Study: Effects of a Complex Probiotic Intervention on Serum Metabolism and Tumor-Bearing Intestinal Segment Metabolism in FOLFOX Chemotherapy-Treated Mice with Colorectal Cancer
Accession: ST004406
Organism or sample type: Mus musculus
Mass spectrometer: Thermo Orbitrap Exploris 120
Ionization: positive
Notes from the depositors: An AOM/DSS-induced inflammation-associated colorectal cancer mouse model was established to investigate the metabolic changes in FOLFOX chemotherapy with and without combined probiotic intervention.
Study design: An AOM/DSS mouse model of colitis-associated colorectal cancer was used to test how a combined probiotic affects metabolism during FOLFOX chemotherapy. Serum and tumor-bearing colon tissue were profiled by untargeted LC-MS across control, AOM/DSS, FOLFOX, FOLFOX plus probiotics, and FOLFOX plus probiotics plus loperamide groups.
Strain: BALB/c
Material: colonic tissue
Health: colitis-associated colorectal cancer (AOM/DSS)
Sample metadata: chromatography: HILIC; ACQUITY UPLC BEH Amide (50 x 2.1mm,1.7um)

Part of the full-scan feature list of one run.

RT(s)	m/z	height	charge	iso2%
228	201.087	2.6e5	-	-
228	203.139	2.6e5	-	-
228	249.108	2.3e5	-	-
228	355.041	2.0e5	-	-
228	328.057	1.6e5	-	-
228	346.172	1.5e5	-	-
228	404.225	1.4e5	-	-
228	101.071	1.3e5	-	-
228	303.141	1.2e5	-	-
228	298.984	1.1e5	-	-
228	277.002	1.0e5	-	-
228	89.107	2.0e6	1	-
228	276.191	1.8e6	1	-
228	213.098	4.5e5	-	-
228	84.081	4.0e5	-	-
228	142.134	3.8e5	-	-
228	276.144	3.2e5	-	-
228	103.123	3.2e5	-	-
228	333.058	3.2e5	-	-
228	129.066	2.7e5	-	-
228	104.992	2.6e5	-	-
228	255.098	2.5e5	-	-
228	288.130	1.6e5	-	-
228	377.021	1.5e5	-	-
228	173.103	1.2e5	-	-
228	165.138	1.2e5	-	-
228	233.070	1.2e5	-	-
228	255.182	1.1e5	-	-
229	107.967	4.8e5	-	-
229	128.953	3.3e5	-	-
229	177.024	3.1e5	-	-
229	347.044	2.8e5	-	-
229	189.179	2.7e5	-	-
229	245.124	2.6e5	-	-
229	369.026	2.5e5	-	-
229	415.047	2.3e5	-	-
229	191.040	2.2e5	-	-
229	288.228	1.2e5	-	-
229	112.039	1.1e5	-	-
229	385.000	1.0e5	-	-
230	193.982	4.1e5	-	-
230	355.010	3.0e5	-	-
230	142.948	2.3e5	-	-
230	260.975	2.1e5	-	-
230	164.930	1.4e5	-	-
230	87.055	1.4e5	-	-
230	116.034	1.2e5	-	-
230	129.138	1.2e5	-	-
230	239.983	1.1e5	-	-
230	435.112	1.0e5	-	-
230	134.045	1.9e6	1	-
230	199.990	7.4e5	-	-
230	384.115	5.4e5	-	-
230	333.028	4.4e5	-	-
230	215.964	2.7e5	-	-
230	88.039	2.6e5	-	-
230	297.967	2.4e5	-	-
230	357.213	2.3e5	-	-
230	238.017	2.1e5	-	-
230	178.992	1.9e5	-	-
230	284.968	1.5e5	-	-
230	175.108	1.5e5	-	-
230	262.986	1.5e5	-	-
230	364.038	1.4e5	-	-
230	349.003	1.3e5	-	-
230	168.077	1.3e5	-	-
230	311.033	1.3e5	-	-
230	370.985	1.3e5	-	-
230	300.943	1.2e5	-	-
230	278.960	1.2e5	-	-
230	216.035	1.2e5	-	-
230	145.133	1.2e5	-	-
230	159.162	1.1e5	-	-
230	73.040	1.1e5	-	-
230	174.160	1.1e5	-	-
230	259.999	1.1e5	-	-
231	324.097	7.3e5	-	-
231	314.171	3.8e5	-	-
231	165.066	2.0e5	-	-
231	247.004	1.8e5	-	-
231	195.123	1.6e5	-	-
231	324.045	1.5e5	-	-
231	602.308	1.4e5	-	-
231	373.051	1.2e5	-	-
231	86.060	1.0e5	-	-
231	284.053	1.0e5	-	-
232	286.043	1.8e6	-	-
232	320.056	1.2e6	-	-
232	331.209	1.1e6	1	-
232	220.118	6.0e5	-	-
232	419.081	5.2e5	-	-
232	430.205	5.0e5	-	-
232	206.055	4.8e5	-	-
232	156.102	4.6e5	-	-
232	441.063	4.2e5	-	-
232	162.076	3.3e5	-	-
232	158.092	2.9e5	-	-
232	303.130	2.4e5	-	-
232	258.144	2.4e5	-	-
232	265.020	2.1e5	-	-
